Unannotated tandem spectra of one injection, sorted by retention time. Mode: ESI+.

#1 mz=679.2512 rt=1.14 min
strong (>30%): 365.1350
medium (5-30%): 337.1047 366.1385 338.1025
weak (<5%): 664.6090 367.1355 580.0739 570.4990 199.0587 228.0099 587.0215 597.9654 606.8660 223.0552

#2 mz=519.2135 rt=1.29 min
strong (>30%): 205.0944 188.0679
medium (5-30%): 206.0939 337.1041 144.0759 453.0854 146.0611 261.0961
weak (<5%): 344.9337 223.0516 127.0501 313.1237 424.9010 164.9217

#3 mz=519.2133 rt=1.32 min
strong (>30%): 188.0673 205.0940 337.1058
medium (5-30%): 395.9307 146.0544 206.1006 434.0952 239.0923 163.0673 419.0713 197.0408 365.1366 365.1581 189.0557

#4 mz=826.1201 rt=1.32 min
strong (>30%): 622.0300
medium (5-30%): 205.1000 623.0189 188.0704 206.0994 189.0731 540.0096 622.0854 557.0172 235.0479 338.1036
weak (<5%): 420.9983 747.0391 577.8316

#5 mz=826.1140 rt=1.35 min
strong (>30%): 622.0270
medium (5-30%): 205.0964 623.0313 188.0664 167.9312 205.0494 188.0221 457.8673 375.0958 638.9799 539.9929 477.9447 132.0772 213.0755

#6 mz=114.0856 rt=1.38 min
strong (>30%): 114.0864
medium (5-30%): 90.9427 100.9379

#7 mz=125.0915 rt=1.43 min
strong (>30%): 125.0926
medium (5-30%): 107.0773 79.0461 81.0629 83.0420 98.0559

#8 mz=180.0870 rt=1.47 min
strong (>30%): 180.0891 171.0842
medium (5-30%): 125.0883 150.0550 157.9823 107.0798 123.0304 143.1086 143.0923 170.8171

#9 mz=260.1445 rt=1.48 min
strong (>30%): 180.0880 171.0810
medium (5-30%): 198.1085 132.0985 84.0373 199.0591 130.0434 125.0954 143.1018 244.1137 118.0440 217.0716 133.1031 151.0443

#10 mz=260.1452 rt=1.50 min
strong (>30%): 180.0863 132.0968 143.1023 171.0841 243.0253 125.0893
medium (5-30%): 170.1362 126.0916 162.0761 144.9525 244.1129 199.0444 149.0015 158.9679

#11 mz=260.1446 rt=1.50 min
strong (>30%): 132.0980 180.0905 199.0620 143.1034 171.0799 130.0439 125.0922 244.1219
medium (5-30%): 86.0900 162.0730 189.0744 247.0419 170.9651 147.0683

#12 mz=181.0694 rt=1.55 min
strong (>30%): 181.0704 171.0809 124.0403
medium (5-30%): 159.9659 141.9561 143.1022 176.9535 105.0314

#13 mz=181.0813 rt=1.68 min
strong (>30%): 181.0801
medium (5-30%): 141.9567 159.9630 157.0482 165.0874
weak (<5%): 128.0186 141.0440 124.0453 99.0352 148.9827 150.0900 151.1283

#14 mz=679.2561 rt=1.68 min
strong (>30%): 365.1353 337.1050
medium (5-30%): 366.1408 338.1060
weak (<5%): 367.1295 339.1348 366.1817 320.1291 495.0427 521.2631 181.0811 319.0066 445.1450 610.4084

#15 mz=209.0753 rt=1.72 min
strong (>30%): 149.0563
medium (5-30%): 209.0789 105.0273 123.0747 189.0569 175.0948 181.0845 204.0145

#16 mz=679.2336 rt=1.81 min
strong (>30%): 365.1361 337.1041
medium (5-30%): 366.1387 338.1071 366.1084
weak (<5%): 233.0787 367.1629 195.0582 281.0480 431.9754 613.0650 366.0488 367.1274 428.1043

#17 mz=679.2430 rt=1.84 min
strong (>30%): 365.1342 337.1050 366.1393
medium (5-30%): 338.1137
weak (<5%): 365.1908 514.4666 653.1902 368.9985 367.1258 226.1050 353.1225 464.4828 502.9803 584.0607

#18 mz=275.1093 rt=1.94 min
strong (>30%): 275.1088
medium (5-30%): 110.9724 201.0394 218.1084 268.9333 214.1320 231.0992 101.0532
weak (<5%): 179.0661 269.9768

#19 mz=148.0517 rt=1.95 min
strong (>30%): 105.0293
medium (5-30%): 123.8807 100.0231 102.0487 123.9798

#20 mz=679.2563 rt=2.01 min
strong (>30%): 365.1353 337.1049
medium (5-30%): 366.1407 338.1095
weak (<5%): 288.0696 628.5067 367.1466 399.1350 440.0749 326.1332 480.0381 502.0419 261.0037 367.1205

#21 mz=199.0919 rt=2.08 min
strong (>30%): 199.0909 181.0850
medium (5-30%): 183.0989 158.9590 156.1059 182.0950 94.0656 153.0884 95.0424 183.1363 87.0394 158.0513 155.1045 165.0863

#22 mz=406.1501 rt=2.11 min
strong (>30%): 303.0847
medium (5-30%): 151.0351 304.0954
weak (<5%): 104.0647 334.0948 205.0834 277.0871 152.0354 193.0424 406.1511 184.1051 310.0685 164.0372 230.0787

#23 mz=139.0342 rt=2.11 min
strong (>30%): 139.0339
medium (5-30%): 83.0747 95.0377 113.0911
weak (<5%): 97.0531

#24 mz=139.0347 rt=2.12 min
strong (>30%): 139.0352
medium (5-30%): 88.0156 93.0260
weak (<5%): 111.0370 135.0420 111.0836 111.0044

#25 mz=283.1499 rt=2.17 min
strong (>30%): 283.1526 133.0824 89.0532
medium (5-30%): 265.1428 177.1101 221.1415 182.0853 202.0548 259.0644
weak (<5%): 204.1445 281.1075 267.0864 179.0027 201.1092

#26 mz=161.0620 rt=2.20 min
strong (>30%): 161.0616
medium (5-30%): 139.0451 100.9872 147.0454
weak (<5%): 104.0529 133.0585 152.0591 151.0387 97.0589 145.0093 126.0370 143.0640

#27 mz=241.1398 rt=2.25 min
strong (>30%): 241.1392
medium (5-30%): 153.1104 123.0768 195.1264 211.0523 109.0622 239.1237 163.1035 221.0543 223.0288 95.0406 99.0369 180.0999 102.0861

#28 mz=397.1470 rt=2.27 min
strong (>30%): 397.1491
medium (5-30%): 349.1395 235.0879 395.2044 395.1636 270.1004 345.2050 388.1378 272.1029 131.0810 173.0051 125.0186 239.1267 364.1113

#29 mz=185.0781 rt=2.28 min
strong (>30%): 185.0777 153.0502
medium (5-30%): 154.0578 170.0528 125.0531
weak (<5%): 139.0340 167.1025 123.0374 106.0329 151.0731 142.0594 140.0444 140.0641 138.0294

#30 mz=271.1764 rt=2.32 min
strong (>30%): 271.1782 202.1039 258.1665 123.1110
medium (5-30%): 171.1170 243.0678 182.0667 99.0397 245.1250 223.0649 163.0778 152.0682 145.0423 217.1197

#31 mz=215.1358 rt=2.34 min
strong (>30%): 215.1356
medium (5-30%): 155.1030 198.1477 127.0179
weak (<5%): 154.1199 179.0874 95.0791 100.0171 199.1493 148.0610 184.0539 167.0575 91.0475 139.0701

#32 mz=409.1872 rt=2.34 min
strong (>30%): 409.1873
medium (5-30%): 391.1911 407.1819 239.0841
weak (<5%): 334.1610 233.0704 167.1007 271.0821 278.1693 203.1497 239.1536 400.1246 223.1191 389.1627

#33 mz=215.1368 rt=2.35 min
strong (>30%): 215.1352 155.1045
medium (5-30%): 198.1461 181.0855 111.0762 125.0897 126.1224 114.9466 137.0572 156.0854 160.0329 131.1017 108.0866 156.1057

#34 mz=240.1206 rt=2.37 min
strong (>30%): 240.1217 126.0483
medium (5-30%): 163.0704 125.0530 186.1173 179.1084 137.0897 97.0178 218.1261 166.0968 123.0775 200.1050 223.1001 205.1222

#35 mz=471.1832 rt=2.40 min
strong (>30%): 471.1829 283.1507
medium (5-30%): 283.1125 282.1372 469.1796 209.0789 243.0880 284.1404 468.2417 251.1237 181.0486 219.0850 167.0702 265.1374

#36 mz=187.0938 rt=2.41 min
strong (>30%): 123.0748 187.0936 151.0703 141.0863
medium (5-30%): 95.0804 81.0621 152.0767 169.0798 158.0617 95.0434 127.0306 107.0783 79.0460 159.9749

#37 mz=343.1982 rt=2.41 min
strong (>30%): 343.1971 163.0723 202.1024 181.0454
medium (5-30%): 243.1432 145.0432 341.1581 123.1126 203.1071 341.2092 325.0923 106.0294 164.0773 182.0501

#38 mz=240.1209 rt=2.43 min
strong (>30%): 240.1220
medium (5-30%): 163.0679 126.0483 175.1110 105.0282 139.0742 203.1116 223.1301 203.0759 195.1153 211.1417 235.8853 81.0549
weak (<5%): 155.0645

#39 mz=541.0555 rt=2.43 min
strong (>30%): 271.0298
medium (5-30%): 479.2477 156.0071 283.1469 181.0453 480.2483 272.0332 273.0268 267.1595 539.1660
weak (<5%): 539.2783 157.0096 281.1390 337.1032

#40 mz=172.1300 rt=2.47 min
strong (>30%): 172.1307 154.1182
medium (5-30%): 109.0960 119.0800 95.0784 155.1032
weak (<5%): 136.1075 153.0852 139.0508 120.0481 148.9803 105.0299 160.0658 144.0053

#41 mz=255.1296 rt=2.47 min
strong (>30%): 195.0963
medium (5-30%): 196.0962
weak (<5%): 83.0146 221.1593 235.1643 141.0629 219.1119 210.0670 238.0747 105.0286 123.0756 123.1133 163.0675 209.1471

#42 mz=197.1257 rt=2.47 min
strong (>30%): 197.1243 137.0943 154.1198
medium (5-30%): 173.0437 184.0782 151.0993 153.0940 181.1010 123.0553 161.0544 178.1267 119.0804 179.1014 174.9803

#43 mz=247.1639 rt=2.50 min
strong (>30%): 247.1649 231.1239
medium (5-30%): 213.1091 167.1047 121.0947 172.1327 136.9981 211.1353 175.0695 195.0954 186.1499 153.0877 207.0376 232.1558

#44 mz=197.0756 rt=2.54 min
strong (>30%): 197.0764
medium (5-30%): 155.0639 167.0346 107.0791 144.9212 172.9804 186.0711 140.0386 163.0747 77.0234 137.0427 165.0462 173.0058
weak (<5%): 173.0794

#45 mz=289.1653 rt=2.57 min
strong (>30%): 160.0919 244.1849 114.0895 235.1331 223.8186 243.1483 202.1081 207.1365 191.1062 171.1196 123.0776 193.1237 228.1293 139.0687

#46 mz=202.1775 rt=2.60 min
strong (>30%): 202.1789 143.1037
medium (5-30%): 144.1054 183.1004 196.0228 155.0940 182.0840 179.0445 140.1003 169.0513 141.1067 189.0889 99.0393
weak (<5%): 173.0894

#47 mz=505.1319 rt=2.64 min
strong (>30%): 505.1333
medium (5-30%): 181.0442 265.1422 343.0986 267.1571 265.1022 217.1562 502.2712 239.1204 287.0154 502.1847 249.1117 199.0570 242.0972

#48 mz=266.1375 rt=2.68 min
strong (>30%): 266.1392 249.1125
medium (5-30%): 231.1395 96.0406 173.0939 159.0767 189.0855 191.1116 116.0565 226.1041 221.1518 171.1136
weak (<5%): 249.1456 99.0320

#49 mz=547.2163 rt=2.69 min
strong (>30%): 547.2148 337.1043 338.1055
medium (5-30%): 267.1499 307.1505 217.1541 545.2243 323.1445 401.1692 339.1115 302.1904 181.0462 245.1446 144.1223

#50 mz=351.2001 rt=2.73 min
strong (>30%): 310.0857 144.0711 166.0873 89.0531
medium (5-30%): 349.1684 133.0787 235.0895 319.0904 219.0568 315.1908 333.1670 234.1107 310.2748 188.1001

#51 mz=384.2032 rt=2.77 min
strong (>30%): 384.2045
medium (5-30%): 381.6970
weak (<5%): 365.2163 199.0938 223.1273 133.0822 355.1524 189.1312 348.3369 382.1820 284.1721 326.1613 212.0794 259.0251

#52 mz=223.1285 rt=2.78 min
strong (>30%): 223.1292
weak (<5%): 207.1375 83.0425 98.0564 109.1101 205.1343 219.0635 161.0569 190.0639 111.0757 206.1182 107.0785 205.0544 155.0780

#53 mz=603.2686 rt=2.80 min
strong (>30%): 415.1631
medium (5-30%): 416.1666 263.0791 245.0673 227.0566 417.1667
weak (<5%): 433.1740 209.0463 264.0801 246.0688 419.1619

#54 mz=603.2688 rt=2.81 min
strong (>30%): 415.1637
medium (5-30%): 416.1657 245.0675 263.0811
weak (<5%): 227.0582 417.1658 433.1761 209.0471 291.1159 264.0828 434.1823 228.0573 365.1358 456.1910

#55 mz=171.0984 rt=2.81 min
strong (>30%): 125.0911 97.0953 83.0787
medium (5-30%): 107.0780 171.0965 79.0458 153.0906 135.0779
weak (<5%): 143.1028 101.0875 109.0981 85.0218 95.0795 87.0379

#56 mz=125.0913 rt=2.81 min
strong (>30%): 125.0917
medium (5-30%): 97.0983 81.0630

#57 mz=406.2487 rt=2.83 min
strong (>30%): 133.0821 89.0534 124.0758 155.0964
medium (5-30%): 177.1117 332.1098 87.0380 199.1209 168.0558 322.1145 257.0452 102.0633 179.0706 256.1309

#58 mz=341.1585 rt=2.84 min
strong (>30%): 170.0538 169.0474 339.1780 163.0732 341.1558
medium (5-30%): 339.2147 155.0260 181.0472 171.0575 291.1216 141.0511 105.0304 323.1560 305.1357

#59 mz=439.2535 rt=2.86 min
strong (>30%): 437.2372 166.0880 144.0710 133.0815 89.0537 188.1000
medium (5-30%): 437.1794 177.1059 210.1088 428.2791 175.0913 324.1565 102.0621 87.0407

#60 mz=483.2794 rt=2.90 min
strong (>30%): 133.0821 144.0729 89.0531 481.2799 166.0880 188.0991 177.1086 481.2338
medium (5-30%): 210.1165 243.1527 480.2675 309.1882 254.1404 232.1270

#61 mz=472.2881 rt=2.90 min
strong (>30%): 133.0818 177.1073 89.0531 155.0957 102.0599
medium (5-30%): 124.0773 261.1088 263.1258 469.2807 469.2505 146.0896 199.1218 233.0730 470.2406

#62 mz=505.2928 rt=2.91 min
strong (>30%): 133.0806 166.0864 144.0726 188.1016 89.0538 177.1093
medium (5-30%): 210.1103 254.1427 293.1434 221.1349 232.1278 503.2674 233.0773 87.0357

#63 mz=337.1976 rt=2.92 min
strong (>30%): 337.1984
medium (5-30%): 230.0677 335.1793 221.0759 303.1939
weak (<5%): 139.0691 208.1009 163.1010 161.1271 264.1458 183.0948 211.0896 293.1862 335.2483

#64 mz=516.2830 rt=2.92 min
strong (>30%): 516.2827
medium (5-30%): 307.1500 513.2715 233.0751 513.7809 505.2964
weak (<5%): 211.1678 133.0808 177.1073 514.2830 209.1519 89.0518 283.1691 309.1794

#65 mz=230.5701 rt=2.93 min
strong (>30%): 105.0280 197.0087 149.0555
medium (5-30%): 215.0197 178.9967 163.0230 106.0310 160.9856 207.0517 225.0621 212.0985 150.0598 145.0117 181.0341

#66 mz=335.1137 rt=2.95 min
strong (>30%): 230.0677
medium (5-30%): 105.0276 267.0522 231.0705
weak (<5%): 285.0634 207.0510 197.0085 149.0568 225.0637 249.0390 232.0690 295.0396

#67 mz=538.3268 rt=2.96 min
strong (>30%): 133.0812 177.1084 89.0528 535.2802
medium (5-30%): 199.1248 230.0702 137.0616 221.1374 102.0631 367.1497 535.7812 146.0916 153.0872 124.0760

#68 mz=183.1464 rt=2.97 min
strong (>30%): 156.1345 183.1461
medium (5-30%): 157.1395
weak (<5%): 159.9702 161.0952 100.0729 165.0876 85.0575 154.1194 147.1158 115.0460 123.0332 141.0454 141.9549

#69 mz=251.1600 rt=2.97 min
strong (>30%): 251.1610
medium (5-30%): 247.0785 84.0770 233.1158 193.1428 107.0745 221.1523 199.9974 171.0487 177.0437 233.0821 95.0807 188.0755 208.1726

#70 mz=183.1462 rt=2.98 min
strong (>30%): 156.1341 183.1457
medium (5-30%): 85.0586 157.1384
weak (<5%): 141.9519 137.1276 125.0906 106.9362 162.0772 111.9466 148.0549 83.0797 83.9226 109.1032

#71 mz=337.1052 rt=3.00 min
strong (>30%): 337.1053 335.1815
weak (<5%): 109.0596 321.1731 161.0898 180.1047 251.1303 275.1681 170.0937 319.1528 148.0705 301.1790 236.1207 258.1198

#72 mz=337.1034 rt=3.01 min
strong (>30%): 337.1037
medium (5-30%): 335.1803
weak (<5%): 191.1019 335.1025 239.1550 244.1327 293.1983 303.1701 320.2124 213.0505 181.0788

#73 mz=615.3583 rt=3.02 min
strong (>30%): 133.0809 177.1074 387.1479 305.1325 277.1069 210.1114 613.3484 144.0716 283.1674 612.3306 254.1445 89.0504 133.0465 182.0545

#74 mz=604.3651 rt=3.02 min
strong (>30%): 177.1075 365.1353 133.0824 337.1059 243.1485 89.0520 199.1223 351.1873 265.1590 212.1345 277.1090 221.1306 351.2224 309.1933

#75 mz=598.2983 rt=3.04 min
strong (>30%): 598.2980 184.0701
medium (5-30%): 307.1694 308.1709 185.0757 349.1812 283.1652 595.3396 337.1035
weak (<5%): 124.9934 415.2103 596.3479 107.0439 167.1060

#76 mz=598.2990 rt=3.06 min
strong (>30%): 598.2997 184.0709 595.3386
medium (5-30%): 596.3470 349.1844 337.1021 596.3128 283.1586 306.1671 595.2452 181.0499 363.1731 307.1647 283.0690

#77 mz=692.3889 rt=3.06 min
strong (>30%): 692.3869
medium (5-30%): 375.1798 351.2100 351.1738 689.8916 349.1608 178.1225 183.1137 193.1237 377.1991 346.2613 597.3344 163.0680 531.6636

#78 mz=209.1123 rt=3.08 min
strong (>30%): 149.0544 209.1110
medium (5-30%): 105.0268 153.0832 109.0986 121.0611 85.0581 99.0370 111.0714 158.0601 128.9865 149.0067 103.0500 131.0795

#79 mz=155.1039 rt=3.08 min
strong (>30%): 155.1023 109.0959 95.0785 137.0926
medium (5-30%): 93.0629 85.0216 95.0438 119.0807 83.0422 99.0745 110.0991 113.0907 135.0613 96.0831

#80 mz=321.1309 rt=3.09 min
strong (>30%): 321.1292
medium (5-30%): 319.1153 305.1404
weak (<5%): 304.2009 207.1398 265.0941 301.1635 244.1148 319.1891 97.0986 267.1946 227.0903 236.0978 251.1195

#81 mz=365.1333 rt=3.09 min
strong (>30%): 365.1350 332.1464
medium (5-30%): 363.1827 363.2116 333.1506 363.1467
weak (<5%): 202.1051 349.1983 196.1356 349.1708 251.1312 245.1108 243.0992 149.0531

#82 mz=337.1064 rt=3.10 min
strong (>30%): 337.1034
medium (5-30%): 335.1821
weak (<5%): 335.1460 207.0998 289.1373 335.2216 167.0750 317.1705 279.1564 318.0628 176.0666 178.0895 165.0303 265.0975

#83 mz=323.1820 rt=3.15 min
strong (>30%): 323.1841
medium (5-30%): 321.1821 250.1433 321.1616 240.1561 291.1628 305.1373 321.1313 249.1433 303.1330 182.0938 281.1313 247.0878 99.0398

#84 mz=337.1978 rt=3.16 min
strong (>30%): 337.1970
medium (5-30%): 335.1805 335.2203 335.1474
weak (<5%): 237.1100 123.1183 139.0352 145.0242 147.0610 163.0292 287.1007 319.2270 143.0896 206.0637

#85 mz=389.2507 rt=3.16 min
strong (>30%): 389.2505
medium (5-30%): 387.1986 369.1306 317.1593 387.1748 232.0902 167.0592 264.1009 338.1098
weak (<5%): 224.0918 191.0592 220.1680 296.0928 305.0816

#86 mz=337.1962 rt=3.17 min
strong (>30%): 337.1980
medium (5-30%): 335.1823
weak (<5%): 335.1464 335.2223 251.1280 183.1028 191.0731 251.0419 121.0662

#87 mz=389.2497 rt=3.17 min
strong (>30%): 389.2486
medium (5-30%): 387.1700 387.2385 387.2121
weak (<5%): 387.1303 131.0815 346.2857 170.1532 273.0623 224.1682 304.1579 95.0448 164.1133 82.0661

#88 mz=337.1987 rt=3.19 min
strong (>30%): 337.1975
medium (5-30%): 335.1820 335.1501
weak (<5%): 319.2234 222.1053 306.2155 249.0620 322.1865 175.0766 317.1768 127.0789 202.0783 219.0967 258.1677

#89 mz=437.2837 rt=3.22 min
strong (>30%): 437.2854 435.2346 435.2682
medium (5-30%): 419.2780 263.1411 417.2391
weak (<5%): 275.1493 195.0954 435.1595 207.1024 365.1618 119.0478 181.1531 265.0994

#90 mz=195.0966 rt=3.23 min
strong (>30%): 195.0968
medium (5-30%): 113.0541 185.0760 176.0722 105.0266 181.0107 83.0404 133.0826 140.0508 169.1228 103.0359 134.0963 165.0622 96.0408

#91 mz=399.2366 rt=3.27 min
strong (>30%): 399.2351
medium (5-30%): 107.0820 361.2786 397.2136 381.2305 159.1137 197.1135 243.1200 281.1668 121.0962 221.0751 165.0960 220.0237 243.2075

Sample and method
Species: Homo sapiens
Acquired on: maXis
Study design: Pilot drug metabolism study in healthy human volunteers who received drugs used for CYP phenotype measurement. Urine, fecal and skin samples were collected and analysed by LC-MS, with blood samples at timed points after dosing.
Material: skin
Clinical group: healthy
Data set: DrugMetabolism
